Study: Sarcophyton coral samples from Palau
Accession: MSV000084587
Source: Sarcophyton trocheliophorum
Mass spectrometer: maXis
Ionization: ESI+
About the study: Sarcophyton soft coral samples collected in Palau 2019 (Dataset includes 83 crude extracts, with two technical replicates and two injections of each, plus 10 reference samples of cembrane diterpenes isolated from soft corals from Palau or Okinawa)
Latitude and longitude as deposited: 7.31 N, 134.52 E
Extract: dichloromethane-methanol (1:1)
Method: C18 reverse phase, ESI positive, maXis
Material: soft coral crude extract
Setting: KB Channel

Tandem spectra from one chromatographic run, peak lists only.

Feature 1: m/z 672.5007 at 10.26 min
strong (20-100%) at m/z 352.2516	416.2529	417.2559	672.5002.
weak (0-20%) at m/z 218.1341	353.2562	418.2553.

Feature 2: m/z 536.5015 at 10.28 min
strong (20-100%) at m/z 262.2379.
weak (0-20%) at m/z 94.0341	168.0397	250.2385	263.2391	280.2509	282.2655	283.2689	533.4439.

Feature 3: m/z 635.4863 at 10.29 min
strong (20-100%) at m/z 635.4860.
weak (0-20%) at m/z 295.1758	311.1723	353.2220	354.2240	593.4398	594.4437.

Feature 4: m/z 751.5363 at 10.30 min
strong (20-100%) at m/z 751.5369.
weak (0-20%) at m/z 147.0918	239.2191	274.1309	313.2611	314.2687	320.1378	495.2892	496.2916	497.3053	498.3085	499.3111	584.3892	644.4119	696.5228	748.5346	748.5965	749.5544.

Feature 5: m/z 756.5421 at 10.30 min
strong (20-100%) at m/z 471.3246	753.5421	756.5408.
weak (0-20%) at m/z 184.0507	216.0829	274.1296	292.1389	302.1257	320.1376	321.1403	339.2792	469.3120	470.3135	472.2681	472.3305	473.3424	497.3005	498.3055	499.3105	584.3895	585.3904	625.5156	644.4153	645.4169	696.5182	697.5246	752.5382	754.5462.

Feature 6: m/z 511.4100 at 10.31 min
strong (20-100%) at m/z 254.2318	256.2478	282.2649	283.2511	508.5784	509.5795	511.4099.
weak (0-20%) at m/z 123.0167	179.0861	181.0630	221.0981	255.2368	257.2521	271.2653	274.2580	284.2675	295.1345	299.2908	341.1972	356.3772	449.2725	509.2601	509.3900.

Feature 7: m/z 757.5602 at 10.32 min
strong (20-100%) at m/z 471.3253	757.5610.
weak (0-20%) at m/z 184.0511	320.1368	339.2772	469.3113	470.3158	472.3283	473.3302	625.5162	644.4113	696.5189	754.5533	755.5925.

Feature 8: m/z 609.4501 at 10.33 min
strong (20-100%) at m/z 353.2016	609.4476.
weak (0-20%) at m/z 296.3166	327.2175	343.2088	354.2039	439.1996	495.2602	606.4565	607.4702.

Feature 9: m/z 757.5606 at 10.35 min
strong (20-100%) at m/z 471.3254	757.5599.
weak (0-20%) at m/z 184.0520	302.1307	311.2617	320.1367	339.2749	347.2054	375.2461	469.3081	470.3109	472.3281	473.3203	531.3957	584.3921	625.5172	649.3971	696.5112	697.5167	754.5571	755.5900	755.8378.

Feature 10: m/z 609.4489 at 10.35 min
strong (20-100%) at m/z 609.4476.
weak (0-20%) at m/z 133.0745	197.1157	327.2201	343.2180	353.1996	354.2046	355.2080	357.2294	607.3051	607.4441.

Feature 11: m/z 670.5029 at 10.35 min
strong (20-100%) at m/z 670.5032.
weak (0-20%) at m/z 149.1085	175.1266	334.1161	352.2511	416.2523	417.2538	428.2329	446.2470	447.2496	558.3758	559.3790	560.3848	560.4973	667.5042	667.5500	668.5212	668.5920.

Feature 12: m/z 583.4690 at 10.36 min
strong (20-100%) at m/z 327.2187	581.4505	583.4686.
weak (0-20%) at m/z 93.0413	135.0888	147.0940	148.0919	187.1251	207.0823	229.1405	277.2011	282.2639	299.1813	299.2892	323.1356	325.2057	326.2131	327.1702	328.2205	329.2351	330.2364	341.1964	355.1832	580.4511	580.6003	580.6348	581.2663	581.3976.

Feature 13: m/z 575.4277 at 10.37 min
strong (20-100%) at m/z 463.2980	575.4263.
weak (0-20%) at m/z 351.1687	352.1717	464.3007	465.3056	573.4471	573.4907.

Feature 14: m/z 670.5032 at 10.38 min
strong (20-100%) at m/z 558.3753	670.5032.
weak (0-20%) at m/z 121.0713	147.0929	147.9879	161.1093	316.1026	334.1151	352.2492	381.3428	416.2534	417.2557	417.3017	428.2373	446.2454	447.2516	542.4843	559.3784	560.3771	667.5074	667.5900	668.5229	668.5815.

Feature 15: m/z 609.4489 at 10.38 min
strong (20-100%) at m/z 353.1985	609.4472.
weak (0-20%) at m/z 123.0144	145.0782	147.0881	159.0932	183.0939	217.1012	224.0721	225.1088	237.0937	267.1715	269.1257	282.2699	325.2019	327.2208	340.3060	343.2133	354.2021	355.2101	592.6075	606.4294	606.4813	606.5419	607.2675	607.3528	607.4315	607.5233.

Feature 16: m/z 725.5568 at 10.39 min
strong (20-100%) at m/z 469.3098	725.5568.
weak (0-20%) at m/z 337.2608	470.3126	471.3113	593.5140	594.5126	685.4357	722.5550	723.3762	723.5492.

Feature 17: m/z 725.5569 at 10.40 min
strong (20-100%) at m/z 469.3091	725.5571.
weak (0-20%) at m/z 104.0774	337.2590	470.3132	471.3158	593.5098	685.4346	686.4360	722.5518	723.5631.

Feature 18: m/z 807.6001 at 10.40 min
strong (20-100%) at m/z 807.5989.
weak (0-20%) at m/z 128.1200	165.0675	184.0483	196.0519	210.1639	224.1815	367.3323	422.2047	527.3543	572.5067	726.5542	804.5977	804.6520	805.5889	805.6195.

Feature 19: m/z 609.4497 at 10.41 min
strong (20-100%) at m/z 353.1996	609.4452.
weak (0-20%) at m/z 81.0386	109.0717	119.0576	121.0721	133.0755	159.0935	161.1086	163.0489	171.0948	175.0900	175.1285	183.0964	197.1122	199.1264	213.1447	225.1467	253.1766	255.1969	325.2016	327.2191	354.2022	355.2136	357.2334	410.2997	606.3964	607.4654.

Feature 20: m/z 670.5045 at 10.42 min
strong (20-100%) at m/z 416.2527	667.5119	668.5138	670.5027.
weak (0-20%) at m/z 95.0542	135.0919	147.0916	267.0773	297.2450	381.3477	411.2560	417.3042	446.2487	451.2202	558.3727	559.3801	563.3506	668.5817.

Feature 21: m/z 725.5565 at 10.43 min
strong (20-100%) at m/z 469.3094	725.5554.
weak (0-20%) at m/z 104.0761	337.2621	470.3109	471.3162	593.5106	594.5229	685.4403	686.4443	722.5587	723.5620.

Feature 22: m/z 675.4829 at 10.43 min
strong (20-100%) at m/z 673.5410	675.4833.
weak (0-20%) at m/z 381.3446	387.2382	416.2518	417.3037	418.3051	451.2242	563.3541	564.3561	672.5161.

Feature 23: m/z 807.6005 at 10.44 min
strong (20-100%) at m/z 807.6027.
weak (0-20%) at m/z 164.0241	165.0669	184.0500	205.0956	210.1728	211.1253	246.0972	248.1108	345.2330	371.1986	379.3388	383.3554	415.3132	494.1827	499.3585	527.3602	572.5103	578.4594	587.4691	627.4502	725.5618	741.5672	804.5879	804.6672	804.8688	805.2209	805.6092.

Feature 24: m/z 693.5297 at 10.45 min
strong (20-100%) at m/z 693.5299.
weak (0-20%) at m/z 317.2346	335.2464	353.2178	411.2660	412.2698	651.4850	652.4826	690.5067	691.4774.

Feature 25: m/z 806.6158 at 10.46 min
strong (20-100%) at m/z 806.6158.
weak (0-20%) at m/z 184.0481	496.3212	499.3294	803.6301	804.5920	804.6772.

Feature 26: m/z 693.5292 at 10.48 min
strong (20-100%) at m/z 693.5297.
weak (0-20%) at m/z 411.2655	412.2676	651.4815.

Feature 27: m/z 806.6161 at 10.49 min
strong (20-100%) at m/z 806.6154.
weak (0-20%) at m/z 184.0534	803.5938	804.6181.

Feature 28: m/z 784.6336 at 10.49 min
strong (20-100%) at m/z 276.2549	277.2580	586.5536.
weak (0-20%) at m/z 259.2265	260.2284	294.2650	295.2688	328.3107	394.3594	406.3606	424.3726	574.5582	587.5598	588.5702	589.5743	604.5635	605.5656	766.6223	767.6238.

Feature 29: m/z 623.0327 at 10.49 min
strong (20-100%) at m/z 475.9883	477.9849	540.0038	558.0157	623.0314.
weak (0-20%) at m/z 289.9311	291.9250	311.9366	329.9467	331.9416	351.9505	352.9477	393.9615	395.9601	413.9690	415.9648	455.9827	457.9834	541.0054	619.5257.

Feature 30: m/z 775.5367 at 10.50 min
strong (20-100%) at m/z 775.5369.
weak (0-20%) at m/z 95.0536	104.0761	117.0652	121.0723	135.0908	159.0941	161.1107	184.0517	217.1800	229.1733	265.0531	267.0750	285.0834	341.1520	371.2459	409.3790	551.2812	631.9402	663.4118	664.4118	665.4358	717.5274	731.4979	771.6329	772.5710	773.0775	773.5780.

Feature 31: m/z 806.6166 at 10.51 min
strong (20-100%) at m/z 806.6162.
weak (0-20%) at m/z 184.0560	499.3376	500.3377	501.3441	587.5099	626.5716	738.5694	803.5103	803.6030	803.6722	804.6014	804.6768	804.8763	805.1039.

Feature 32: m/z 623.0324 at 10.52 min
strong (20-100%) at m/z 477.9857	540.0045	558.0154	623.0320.
weak (0-20%) at m/z 289.9289	290.9150	331.9428	351.9509	363.2802	393.9650	413.9700	415.9639	455.9839	475.9889	478.9823	541.0053	620.5275.

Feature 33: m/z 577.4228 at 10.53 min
strong (20-100%) at m/z 325.2017	575.4180	577.4227.
weak (0-20%) at m/z 133.0777	145.0747	195.0469	236.1262	264.2546	296.3185	324.2152	324.3548	349.1461	407.2036	463.2999	464.2964	473.3522	507.3311	574.3811	575.4678.

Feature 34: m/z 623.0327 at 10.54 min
strong (20-100%) at m/z 477.9865	540.0033	558.0162	623.0314.
weak (0-20%) at m/z 269.9228	287.9328	289.9322	290.9117	291.9315	331.9431	363.2758	393.9657	413.9690	415.9670	455.9822	457.9780	475.9897	541.0080	559.0184	565.4554	619.5286	620.5338.

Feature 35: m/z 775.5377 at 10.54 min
strong (20-100%) at m/z 772.5742	775.5374.
weak (0-20%) at m/z 121.0715	133.0796	175.1296	184.0516	221.0613	249.0549	250.0616	265.0546	267.0718	285.0813	311.2628	341.1487	393.2967	551.2700	611.4634	663.4101	664.4122	665.4252	717.5344	720.4742	771.5503	771.6116	772.0656	773.0715	773.4001	773.5818.

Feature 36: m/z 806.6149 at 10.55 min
strong (20-100%) at m/z 806.6155.
weak (0-20%) at m/z 165.0696	175.1269	184.0508	196.1477	217.1383	226.9320	379.2811	413.2505	499.3363	500.3467	501.3422	515.2876	527.3468	530.1854	678.6094	718.5237	738.5757	739.5854	786.6110	802.5958	803.4156	803.5149	803.6013	804.5509	804.6004	804.6931	804.8844.

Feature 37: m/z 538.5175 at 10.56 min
strong (20-100%) at m/z 264.2541	265.2574.
weak (0-20%) at m/z 252.2535	282.2662	283.2718	536.6116.

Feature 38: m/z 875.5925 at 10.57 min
strong (20-100%) at m/z 872.6233	873.6268	875.5914.
weak (0-20%) at m/z 104.0758	207.9809	231.0840	259.0860	277.0916	287.0821	305.0910	306.0950	323.1011	324.1065	362.1523	379.1651	380.1671	703.4471	760.5267	763.4536	806.6157	807.6140	808.6218	812.6129	813.6136	815.5759	816.5757	817.5875	872.4945.

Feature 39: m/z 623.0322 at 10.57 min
strong (20-100%) at m/z 477.9862	540.0037	558.0143	623.0325.
weak (0-20%) at m/z 269.9196	289.9328	329.9486	331.9433	351.9516	353.9445	393.9614	413.9686	415.9660	455.9796	457.9754	475.9907	478.9799	494.0038	541.0082	559.0237	565.4610	619.5238.

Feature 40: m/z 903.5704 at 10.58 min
strong (20-100%) at m/z 538.2545	565.2437	625.2663	626.2682	885.5566	903.5690.
weak (0-20%) at m/z 503.2402	504.2448	521.2556	537.2488	539.2577	566.2464	581.2772	582.2812	606.2471	607.2527	608.2548	624.2563	627.2722	886.5609	887.5609.

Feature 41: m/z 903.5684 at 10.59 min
strong (20-100%) at m/z 537.2482	538.2544	565.2432	607.2554	625.2658	626.2698	885.5598	903.5694.
weak (0-20%) at m/z 503.2404	504.2429	521.2525	522.2532	539.2574	566.2475	567.2505	581.2759	582.2806	606.2432	608.2576	624.2581	627.2684	799.5601	886.5627	887.5682.

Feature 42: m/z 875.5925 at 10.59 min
strong (20-100%) at m/z 323.1011	872.6208	873.6262	875.5893.
weak (0-20%) at m/z 104.0761	207.9768	259.0804	277.0961	287.0794	305.0866	306.0989	309.2693	324.1114	362.1544	379.1712	380.1672	703.4412	704.4431	763.4805	806.6116	807.6278	812.6074	813.6153	815.5629	816.5672	817.5648	871.6170	871.6594.

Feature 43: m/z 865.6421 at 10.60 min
strong (20-100%) at m/z 865.6428.
weak (0-20%) at m/z 191.0786	207.0456	224.1788	258.1731	335.2029	341.1933	415.2993	551.2582	582.2828	583.2936	584.2880	591.2615	703.5151	761.6020	799.5782	800.5742	801.6127	806.6237	807.6173	861.5984	861.6968	862.5944	862.7054	863.5927	863.7260.

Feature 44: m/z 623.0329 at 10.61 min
strong (20-100%) at m/z 393.9639	477.9837	540.0049	558.0137	623.0324.
weak (0-20%) at m/z 289.9300	331.9425	351.9469	353.9440	363.2755	369.2331	371.2453	373.9578	413.9691	415.9675	455.9818	457.9753	475.9888	478.9858	541.0078	619.5276	620.4557	620.5286.

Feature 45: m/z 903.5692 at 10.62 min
strong (20-100%) at m/z 538.2529	565.2449	607.2549	625.2671	626.2665	903.5665.
weak (0-20%) at m/z 503.2369	504.2397	521.2502	537.2515	539.2602	540.2659	566.2489	581.2792	591.2645	606.2468	608.2593	609.2689	624.2573	627.2736	799.5440	885.5603	886.5619	887.5722	899.6703	900.6485	901.6537	901.7135.

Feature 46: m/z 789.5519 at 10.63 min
strong (20-100%) at m/z 786.5858	789.5524.
weak (0-20%) at m/z 97.0686	207.0839	235.0817	279.0725	280.0785	297.0829	298.0884	349.1882	353.1546	405.2542	505.2722	565.2958	617.4006	674.4859	675.4638	677.4215	678.4348	679.4353	729.5319	730.5305	731.5425	733.5132	785.5623	786.0540	787.0612	787.5959.

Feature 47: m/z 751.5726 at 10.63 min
strong (20-100%) at m/z 751.5722.
weak (0-20%) at m/z 347.2111	361.2633	469.3080	555.3954	617.5137	748.5771	748.6201	749.5766.

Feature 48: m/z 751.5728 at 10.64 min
strong (20-100%) at m/z 751.5726.
weak (0-20%) at m/z 347.2103	361.2644	469.3047	470.3144	749.5692.

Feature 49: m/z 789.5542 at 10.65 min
strong (20-100%) at m/z 789.5530.
weak (0-20%) at m/z 189.0708	207.0821	233.0635	235.0795	251.0756	261.0614	279.0717	280.0744	297.0838	353.1472	505.2761	506.2712	561.3360	562.3344	565.2927	617.4036	618.4047	674.4681	675.4609	677.4232	678.4288	729.5321	730.5320	731.5415	786.0522	786.5894	787.5950.

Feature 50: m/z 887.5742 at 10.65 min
strong (20-100%) at m/z 591.2609	592.2637	608.2627	609.2697	610.2739	887.5730.
weak (0-20%) at m/z 531.2368	532.2438	548.2378	549.2474	550.2491	559.2310	560.2361	593.2691	607.2585	611.2760	869.5671	870.5618	884.6307	885.5580	885.6325.

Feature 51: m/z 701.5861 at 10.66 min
strong (20-100%) at m/z 97.0702	147.0913	161.1093	255.1960	311.2633	319.1765	409.3751.
weak (0-20%) at m/z 95.0542	107.0550	109.0714	119.0578	121.0720	149.1055	163.1246	173.1099	175.1250	177.1434	179.1228	201.1430	203.1617	237.1310	295.0999	312.2676	320.1868	410.3767	631.4666	698.5501	699.5047.
